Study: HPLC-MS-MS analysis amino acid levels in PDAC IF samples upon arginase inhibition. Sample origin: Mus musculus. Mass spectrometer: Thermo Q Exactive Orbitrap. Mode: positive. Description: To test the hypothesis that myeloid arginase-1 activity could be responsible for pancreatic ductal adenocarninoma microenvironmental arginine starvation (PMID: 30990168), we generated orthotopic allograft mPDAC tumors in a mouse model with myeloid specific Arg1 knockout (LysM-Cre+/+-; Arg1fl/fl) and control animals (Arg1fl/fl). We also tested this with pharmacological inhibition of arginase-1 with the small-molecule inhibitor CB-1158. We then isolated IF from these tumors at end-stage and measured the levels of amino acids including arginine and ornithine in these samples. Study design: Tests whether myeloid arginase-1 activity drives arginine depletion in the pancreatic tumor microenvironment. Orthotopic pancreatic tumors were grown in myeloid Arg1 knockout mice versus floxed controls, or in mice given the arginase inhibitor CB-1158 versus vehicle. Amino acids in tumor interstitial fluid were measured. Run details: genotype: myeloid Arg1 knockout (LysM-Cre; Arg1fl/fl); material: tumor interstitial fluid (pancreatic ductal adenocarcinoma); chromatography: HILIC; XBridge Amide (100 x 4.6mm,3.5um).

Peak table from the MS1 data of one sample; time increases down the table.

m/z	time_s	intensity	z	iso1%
480.1564	213	2.3e5	1	37
379.2376	213	2.3e5	1	34
369.3511	213	2.3e5	1	32
337.2733	213	2.2e5	1	24
366.3724	213	1.5e5	-	-
488.3244	213	1.5e5	1	21
361.2732	213	1.3e5	1	20
444.2978	213	1.3e5	1	28
463.1296	213	1.2e5	1	24
431.3360	213	9.9e4	-	-
371.1007	213	9.5e4	-	-
419.3150	213	9.0e4	-	-
488.3936	213	8.9e4	-	-
372.2409	213	8.8e4	-	-
464.3131	213	8.6e4	-	-
436.2812	213	8.1e4	-	-
319.2837	213	6.5e4	-	-
445.6353	213	6.4e4	3	78
440.4092	213	6.0e4	-	-
474.3782	213	5.9e4	-	-
389.3047	213	5.3e4	-	-
172.1152	213	5.1e4	-	-
374.3628	213	5.1e4	-	-
479.2793	213	4.9e4	-	-
496.3757	213	4.8e4	-	-
429.2882	213	4.8e4	-	-
488.4326	213	4.7e4	-	-
371.3150	213	4.5e4	-	-
442.2892	213	4.4e4	-	-
389.1114	213	3.8e4	-	-
367.3351	213	3.8e4	-	-
114.6036	213	3.2e4	-	-
191.1428	214	8.4e5	1	15
386.3260	214	7.8e5	1	21
208.1694	214	7.2e5	1	14
163.1479	214	6.9e5	1	11
365.2217	214	5.5e5	1	20
460.2932	214	5.0e5	1	20
227.1640	214	3.7e5	1	13
181.1585	214	3.5e5	-	-
211.1690	214	3.3e5	-	-
256.2269	214	3.1e5	1	16
254.2112	214	3.1e5	-	-
272.2218	214	2.8e5	-	-
245.1745	214	2.5e5	-	-
199.1929	214	2.3e5	-	-
193.1585	214	2.1e5	-	-
400.2538	214	2.1e5	-	-
263.1275	214	1.7e5	-	-
131.0854	214	1.7e5	-	-
95.0855	214	1.6e5	-	-
485.2887	214	1.5e5	-	-
149.1323	214	1.5e5	-	-
170.1537	214	1.5e5	-	-
368.3155	214	1.4e5	-	-
147.1167	214	1.3e5	-	-
175.1479	214	1.3e5	-	-
448.3627	214	1.3e5	-	-
229.1797	214	1.2e5	-	-
355.3677	214	1.2e5	-	-
128.1069	214	1.2e5	-	-
192.1507	214	1.1e5	-	-
237.1846	214	1.1e5	-	-
121.1011	214	9.6e4	-	-
200.1643	214	9.1e4	-	-
123.1167	214	8.8e4	-	-
403.3519	214	8.4e4	-	-
227.2115	214	8.2e4	-	-
285.2169	214	7.8e4	-	-
492.3886	214	7.3e4	-	-
142.1225	214	7.3e4	-	-
135.1167	214	7.2e4	-	-
354.1000	214	7.1e4	-	-
490.3447	214	6.9e4	-	-
109.1011	214	6.8e4	-	-
156.1382	214	6.5e4	-	-
445.1192	214	6.2e4	-	-
126.0912	214	5.8e4	-	-
214.1800	214	5.6e4	-	-
472.3974	214	5.4e4	-	-
340.3208	214	5.3e4	-	-
383.3301	214	5.3e4	-	-
480.2500	214	5.1e4	-	-
452.3940	214	5.0e4	-	-
402.3568	214	4.5e4	-	-
330.2094	214	4.2e4	-	-
238.2163	214	4.1e4	-	-
403.1098	214	3.1e4	-	-
359.3151	216	5.6e5	1	28
354.3360	216	3.8e5	1	24
408.3077	216	3.4e5	-	-
457.2453	216	1.7e5	-	-
457.3031	216	1.7e5	-	-
413.1949	216	1.4e5	-	-
467.3122	216	1.3e5	-	-
411.3461	216	1.2e5	-	-
360.1802	216	1.0e5	-	-
323.1750	216	9.7e4	-	-
455.2533	216	9.1e4	-	-
489.3777	216	8.2e4	-	-
343.1535	216	7.1e4	-	-
397.3314	216	6.0e4	-	-
397.2706	216	5.9e4	-	-
381.3148	216	5.7e4	-	-
326.3051	216	5.2e4	-	-
266.2112	216	5.0e4	-	-
373.1205	216	4.9e4	-	-
125.0960	216	4.5e4	-	-
476.3677	216	4.4e4	-	-
223.0635	216	4.2e4	-	-
427.2349	217	4.5e5	1	20
352.3205	217	4.3e5	-	-
443.2399	217	3.7e5	1	33
439.2813	217	3.0e5	1	28
336.3257	217	2.1e5	1	34
407.1377	217	1.9e5	-	-
399.1925	217	1.7e5	-	-
332.1488	217	1.6e5	-	-
494.2061	217	1.6e5	-	-
429.3563	217	1.5e5	-	-
430.2223	217	1.4e5	-	-
229.1432	217	1.2e5	-	-
427.2662	217	1.2e5	-	-
410.3732	217	1.0e5	-	-
351.2430	217	9.2e4	-	-
471.3667	217	8.6e4	-	-
381.2974	217	7.9e4	-	-
412.3892	217	7.7e4	-	-
364.3415	217	7.5e4	-	-
480.4019	217	7.4e4	-	-
460.2319	217	7.4e4	-	-
388.3416	217	7.4e4	-	-
286.2011	217	6.5e4	-	-
437.1490	217	5.8e4	-	-
389.0947	217	4.9e4	-	-
393.3122	218	2.7e5	-	-
478.3731	218	2.4e5	-	-
393.3064	218	2.3e5	-	-
434.3425	218	1.7e5	-	-
380.3368	218	1.5e5	-	-
434.3366	218	1.2e5	-	-
391.1643	218	1.0e5	-	-
414.2447	218	9.9e4	-	-
315.1220	218	8.7e4	-	-
133.1011	218	7.9e4	-	-
435.1560	218	7.2e4	-	-
489.2090	218	6.6e4	-	-
449.1870	218	5.8e4	-	-
468.2795	220	4.2e5	1	20
369.1821	220	3.9e5	1	24
383.3153	220	3.2e5	-	-
401.3255	220	2.6e5	1	29
243.1012	220	1.7e5	-	-
357.1107	220	1.4e5	-	-
409.2801	220	1.4e5	-	-
98.3201	220	1.2e5	-	-
236.2218	220	9.0e4	-	-
350.3261	220	8.5e4	-	-
131.0814	220	7.8e4	-	-
450.3073	220	7.6e4	-	-
445.2921	220	6.8e4	-	-
331.2838	221	7.2e5	1	17
299.2576	221	6.3e5	1	19
340.0844	221	4.7e5	-	-
341.3044	221	3.3e5	-	-
474.4143	221	2.8e5	1	31
107.0854	221	2.1e5	-	-
468.3889	221	1.9e5	-	-
429.2263	221	1.8e5	-	-
484.3650	221	1.6e5	-	-
147.0651	221	1.5e5	-	-
165.0756	221	1.5e5	-	-
97.5789	221	1.5e5	-	-
424.3624	221	1.4e5	-	-
438.3781	221	1.3e5	-	-
115.0541	221	1.2e5	-	-
353.3242	221	1.1e5	-	-
459.3069	221	1.1e5	-	-
462.3530	221	1.1e5	-	-
407.3008	221	9.8e4	-	-
405.3014	221	9.8e4	-	-
432.3362	221	9.7e4	-	-
149.0595	221	9.7e4	-	-
489.3174	221	9.3e4	-	-
392.2536	221	8.5e4	-	-
300.1990	221	8.5e4	-	-
443.3332	221	7.9e4	-	-
421.2331	221	7.3e4	-	-
330.1460	221	6.4e4	-	-
432.2766	223	5.7e5	1	27
103.8014	223	3.1e5	-	-
67.0417	223	2.8e5	-	-
253.2523	223	2.5e5	-	-
432.2851	223	2.2e5	-	-
376.3040	223	1.7e5	-	-
313.2732	223	1.7e5	-	-
388.3050	223	1.7e5	-	-
308.2792	223	1.6e5	-	-
465.1836	223	1.4e5	-	-
370.3310	223	1.2e5	-	-
